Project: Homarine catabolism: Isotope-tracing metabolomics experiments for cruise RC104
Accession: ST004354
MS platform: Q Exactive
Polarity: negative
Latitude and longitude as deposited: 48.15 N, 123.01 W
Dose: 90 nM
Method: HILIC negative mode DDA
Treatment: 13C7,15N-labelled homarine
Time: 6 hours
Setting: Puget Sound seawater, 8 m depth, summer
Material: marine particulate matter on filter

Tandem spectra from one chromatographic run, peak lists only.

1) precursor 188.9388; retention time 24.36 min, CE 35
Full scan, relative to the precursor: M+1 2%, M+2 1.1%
56.9946 86
59.9841 12
162.9592 7
188.9388 100

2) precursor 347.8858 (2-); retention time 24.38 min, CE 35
56.9946 12
162.9592 5
188.9388 100
206.9495 37
294.9037 65
312.9145 33
347.8860 18
356.9042 4
400.8680 81
506.8330 12

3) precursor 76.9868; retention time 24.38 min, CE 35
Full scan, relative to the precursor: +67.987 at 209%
59.9841 100
76.9868 5

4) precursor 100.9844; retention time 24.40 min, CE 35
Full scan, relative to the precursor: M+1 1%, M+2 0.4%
56.9946 100
60.9919 43
65.0188 6

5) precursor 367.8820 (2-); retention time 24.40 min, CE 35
188.9388 87
206.9495 32
228.9316 12
294.9036 70
312.9145 36
334.8965 44
347.8860 34
367.8821 8
400.8680 100
506.8327 15

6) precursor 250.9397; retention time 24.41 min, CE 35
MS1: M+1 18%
56.9946 4
65.0133 13
74.9926 100
75.9934 6
140.9648 9
188.9389 30
206.9497 16
224.9478 5
228.9822 7
246.9298 11

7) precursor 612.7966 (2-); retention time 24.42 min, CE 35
188.9387 4
294.9035 17
312.9143 9
400.8678 82
506.8322 44
612.7966 100

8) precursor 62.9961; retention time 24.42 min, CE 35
62.9962 100

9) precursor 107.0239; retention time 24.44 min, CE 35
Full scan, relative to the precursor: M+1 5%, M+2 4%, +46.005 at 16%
64.0055 12
65.0133 100
65.9974 40
66.0086 5
107.0240 22

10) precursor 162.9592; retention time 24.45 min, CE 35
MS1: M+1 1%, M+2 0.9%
56.9946 100
122.9666 58
140.9773 38
162.9594 15

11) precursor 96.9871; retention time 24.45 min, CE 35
56.9946 100

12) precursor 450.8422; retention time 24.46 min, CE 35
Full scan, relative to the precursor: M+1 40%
188.9388 34
206.9496 19
294.9037 18
306.8976 8
312.9149 10
356.9059 6
394.8511 29
400.8681 37
401.8705 6
450.8420 100

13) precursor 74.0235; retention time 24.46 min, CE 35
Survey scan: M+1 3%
57.9923 95
59.9841 10
74.0236 100

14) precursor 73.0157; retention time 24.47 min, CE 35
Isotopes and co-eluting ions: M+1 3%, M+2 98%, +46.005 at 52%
52.3157 2
57.9923 10
59.2614 2
59.5491 2
59.7085 2
59.9238 2
60.9862 2
67.4901 3
73.0157 100

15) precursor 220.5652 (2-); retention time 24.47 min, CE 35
65.9973 52
74.9954 74
82.0398 60
95.0240 42
109.0397 42
162.9594 100
180.9253 52
180.9574 88
188.9388 70
194.0562 53

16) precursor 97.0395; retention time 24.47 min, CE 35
56.9946 100
80.9156 5
97.0396 15

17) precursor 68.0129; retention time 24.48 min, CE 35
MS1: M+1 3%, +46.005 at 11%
50.0024 38
65.9973 3
68.0130 100

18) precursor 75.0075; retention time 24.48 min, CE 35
57.9923 4
58.9956 1
59.9661 1
72.9919 7
75.0076 100

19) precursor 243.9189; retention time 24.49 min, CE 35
56.9946 22
162.9593 7
188.9388 100
206.9495 52
243.9189 7

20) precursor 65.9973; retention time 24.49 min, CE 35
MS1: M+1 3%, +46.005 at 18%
65.9974 100
66.0086 95

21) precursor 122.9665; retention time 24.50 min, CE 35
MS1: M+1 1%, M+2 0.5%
56.9946 100
59.9840 30
65.0134 6
81.0447 5
122.9665 8

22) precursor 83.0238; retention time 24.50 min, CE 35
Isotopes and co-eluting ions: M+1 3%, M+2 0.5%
62.0630 1
65.0133 5
65.9973 2
68.0004 2
83.0239 100

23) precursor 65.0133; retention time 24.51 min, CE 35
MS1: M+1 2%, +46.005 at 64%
64.0055 4
65.0133 100

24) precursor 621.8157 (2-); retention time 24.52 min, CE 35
100.9845 11
188.9388 11
294.9037 11
400.8680 48
506.8326 24
559.8148 100
601.8004 26
612.7974 23
718.7629 13
1036.6548 26

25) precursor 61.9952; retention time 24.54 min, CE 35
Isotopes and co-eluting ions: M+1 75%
60.9918 1
61.9871 100
61.9952 94

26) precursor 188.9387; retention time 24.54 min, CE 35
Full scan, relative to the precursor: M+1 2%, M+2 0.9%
56.9946 96
59.9841 19
162.9593 5
188.9388 100

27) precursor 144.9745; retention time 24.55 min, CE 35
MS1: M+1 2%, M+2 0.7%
56.9946 100
60.9919 10
100.9843 7
118.0398 17

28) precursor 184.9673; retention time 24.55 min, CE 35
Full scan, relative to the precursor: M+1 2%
71.9366 83
97.0206 77
102.9874 76
122.9664 100
147.1633 88
148.0110 93
154.0713 82

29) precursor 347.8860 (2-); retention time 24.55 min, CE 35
56.9946 12
162.9593 5
188.9388 100
206.9495 40
294.9036 76
302.0302 4
312.9144 39
347.8861 17
400.8680 87
506.8326 13

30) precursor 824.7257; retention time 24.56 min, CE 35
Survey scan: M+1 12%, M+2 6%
188.9384 11
221.7592 6
294.9035 9
312.9148 5
400.8678 100
506.8327 29
612.7967 42
718.7632 11
824.7260 93

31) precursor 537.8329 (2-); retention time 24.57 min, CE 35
100.9845 64
144.9747 29
214.9402 51
294.9035 18
400.8681 72
506.8326 61
515.8310 20
612.7955 35
824.7274 21
930.6904 100

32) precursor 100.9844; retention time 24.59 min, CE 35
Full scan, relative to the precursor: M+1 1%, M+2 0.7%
56.9946 100
60.9919 50
64.0558 6
76.9302 6

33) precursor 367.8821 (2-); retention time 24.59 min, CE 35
188.9388 90
206.9495 32
228.9316 12
294.9037 67
312.9144 35
334.8965 42
347.8861 31
367.8819 7
400.8680 100
506.8323 14

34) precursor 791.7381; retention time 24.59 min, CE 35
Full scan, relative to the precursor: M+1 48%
188.9388 69
206.9495 27
294.9036 30
302.0264 26
400.8680 57
612.7968 31
665.7816 26
738.7547 33
771.7444 100
791.7374 29

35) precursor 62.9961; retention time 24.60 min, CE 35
62.9962 100

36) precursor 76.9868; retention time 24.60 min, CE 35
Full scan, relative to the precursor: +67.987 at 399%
59.9841 100
76.9868 5

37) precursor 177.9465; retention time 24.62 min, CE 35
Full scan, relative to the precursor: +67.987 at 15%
65.9974 5
71.9817 100
151.0505 5

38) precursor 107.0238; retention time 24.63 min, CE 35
64.0055 11
65.0133 100
65.9974 39
66.0086 5
107.0240 22

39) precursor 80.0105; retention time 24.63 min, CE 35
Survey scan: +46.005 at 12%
50.0024 76
52.0578 64
63.9612 100
73.0969 61

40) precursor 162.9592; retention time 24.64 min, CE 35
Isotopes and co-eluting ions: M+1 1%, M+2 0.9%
56.9946 100
122.9666 65
140.9773 43
162.9594 17

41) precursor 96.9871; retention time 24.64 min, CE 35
56.9946 100

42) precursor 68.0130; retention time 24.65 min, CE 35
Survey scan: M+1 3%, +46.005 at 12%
50.0024 38
65.9973 3
68.0130 100

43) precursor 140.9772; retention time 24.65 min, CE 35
53.0250 17
56.9947 37
74.9926 100
83.9776 18
83.9805 17
87.8898 23
98.0236 19
114.0087 20

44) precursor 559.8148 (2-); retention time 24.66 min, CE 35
188.9387 14
206.9494 5
294.9035 16
312.9143 8
400.8678 52
506.8323 20
559.8143 100
612.7966 14
718.7615 6

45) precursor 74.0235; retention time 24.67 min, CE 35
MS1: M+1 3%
57.9922 100
59.9841 11
74.0235 93

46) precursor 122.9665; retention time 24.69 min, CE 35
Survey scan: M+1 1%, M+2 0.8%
56.9946 100
59.9841 29
65.0133 5
81.0446 5
122.9666 11

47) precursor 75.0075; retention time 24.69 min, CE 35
57.9923 3
59.9661 1
72.9919 7
75.0076 100

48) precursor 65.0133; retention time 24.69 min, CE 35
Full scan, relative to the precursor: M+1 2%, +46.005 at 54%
64.0055 5
65.0133 100

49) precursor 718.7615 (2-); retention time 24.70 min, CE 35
188.9387 5
294.9036 4
312.9144 2
400.8679 40
506.8323 22
559.8148 4
612.7967 46
665.7795 11
718.7615 100
824.7260 3

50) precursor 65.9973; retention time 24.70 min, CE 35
65.9974 100
66.0086 92
66.0338 1

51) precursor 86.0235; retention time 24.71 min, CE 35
57.9923 4
58.0287 3
59.0127 3
62.0878 1
68.0130 3
86.0236 100

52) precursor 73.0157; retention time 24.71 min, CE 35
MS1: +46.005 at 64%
56.0127 3
56.1979 3
56.6762 2
56.9946 5
57.9922 10
58.9188 3
59.0255 3
61.4083 3
63.6187 3
73.0157 100

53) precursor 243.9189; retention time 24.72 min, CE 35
56.9946 23
162.9592 6
188.9388 100
206.9495 51
243.9191 8

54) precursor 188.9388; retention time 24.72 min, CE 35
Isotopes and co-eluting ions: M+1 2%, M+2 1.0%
56.9946 75
59.9841 13
162.9592 6
188.9388 100

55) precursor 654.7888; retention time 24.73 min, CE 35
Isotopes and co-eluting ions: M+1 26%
188.9388 21
206.9496 9
294.9037 12
312.9146 8
400.8681 27
506.8325 9
612.7969 100
614.8013 12
632.7935 17
654.7863 16

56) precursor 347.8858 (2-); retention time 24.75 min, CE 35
56.9946 11
162.9593 6
188.9388 100
206.9495 37
294.9036 71
312.9145 36
347.8861 17
400.8680 88
506.8324 13

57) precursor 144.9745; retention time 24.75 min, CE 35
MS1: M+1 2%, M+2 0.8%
56.9946 100
60.9919 15
64.9513 5
95.9539 4
99.0548 4
100.9845 10
118.0399 16

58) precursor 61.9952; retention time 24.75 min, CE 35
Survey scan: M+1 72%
60.9919 1
61.9872 100
61.9952 99

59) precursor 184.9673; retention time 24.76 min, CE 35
64.9130 43
104.9220 39
122.9666 77
144.9986 47
158.0354 100

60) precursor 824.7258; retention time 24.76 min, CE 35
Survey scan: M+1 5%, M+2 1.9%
188.9388 10
294.9037 8
400.8680 97
506.8320 23
612.7974 34
718.7620 14
824.7266 100
